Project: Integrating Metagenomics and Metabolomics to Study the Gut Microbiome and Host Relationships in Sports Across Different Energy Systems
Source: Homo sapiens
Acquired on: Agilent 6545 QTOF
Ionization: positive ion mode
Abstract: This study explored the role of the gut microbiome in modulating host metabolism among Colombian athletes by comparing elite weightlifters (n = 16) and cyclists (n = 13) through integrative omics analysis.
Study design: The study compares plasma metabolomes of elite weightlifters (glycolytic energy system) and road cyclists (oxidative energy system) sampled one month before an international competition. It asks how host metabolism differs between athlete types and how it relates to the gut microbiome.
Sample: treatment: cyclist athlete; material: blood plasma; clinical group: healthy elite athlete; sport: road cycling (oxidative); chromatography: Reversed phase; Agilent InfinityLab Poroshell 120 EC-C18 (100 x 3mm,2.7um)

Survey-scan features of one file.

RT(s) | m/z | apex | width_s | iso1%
708 | 1070.602 | 1.8e3 | 7 | 82
708 | 679.228 | 1.7e3 | 4 | -
709 | 621.274 | 6.9e3 | 5 | 35
709 | 240.269 | 4.4e3 | 6 | 23
709 | 644.263 | 3.6e3 | 6 | 59
709 | 611.245 | 3.5e3 | 5 | 39
709 | 605.277 | 3.0e3 | 5 | -
709 | 240.100 | 2.7e3 | 4 | -
709 | 624.281 | 2.6e3 | 4 | 44
709 | 660.307 | 2.3e3 | 5 | -
709 | 81.937 | 2.3e3 | 16 | -
709 | 660.489 | 2.0e3 | 9 | -
709 | 867.358 | 2.0e3 | 4 | -
709 | 689.260 | 1.9e3 | 5 | -
709 | 661.493 | 1.6e3 | 6 | -
709 | 632.312 | 1.5e3 | 5 | -
709 | 642.302 | 1.5e3 | 5 | -
709 | 627.260 | 1.4e3 | 5 | -
709 | 617.278 | 1.3e3 | 6 | -
710 | 616.464 | 2.5e3 | 10 | -
710 | 346.009 | 1.4e3 | 19 | -
711 | 572.437 | 2.8e3 | 9 | -
711 | 316.285 | 2.4e3 | 6 | -
712 | 592.337 | 2.9e3 | 5 | -
712 | 573.440 | 1.7e3 | 6 | -
712 | 105.070 | 1.5e3 | 8 | -
712 | 93.956 | 1.5e3 | 9 | -
713 | 161.096 | 4.7e3 | 5 | -
713 | 333.146 | 3.3e3 | 4 | -
713 | 528.411 | 2.8e3 | 11 | 53
713 | 379.305 | 1.7e3 | 7 | -
713 | 568.429 | 1.6e3 | 17 | -
713 | 485.388 | 1.5e3 | 7 | -
714 | 372.347 | 5.7e3 | 5 | 29
714 | 338.343 | 5.7e3 | 16 | -
714 | 77.039 | 3.0e3 | 5 | -
714 | 78.997 | 2.7e3 | 43 | -
714 | 484.384 | 2.6e3 | 9 | -
714 | 440.359 | 2.1e3 | 8 | -
714 | 423.331 | 1.8e3 | 6 | -
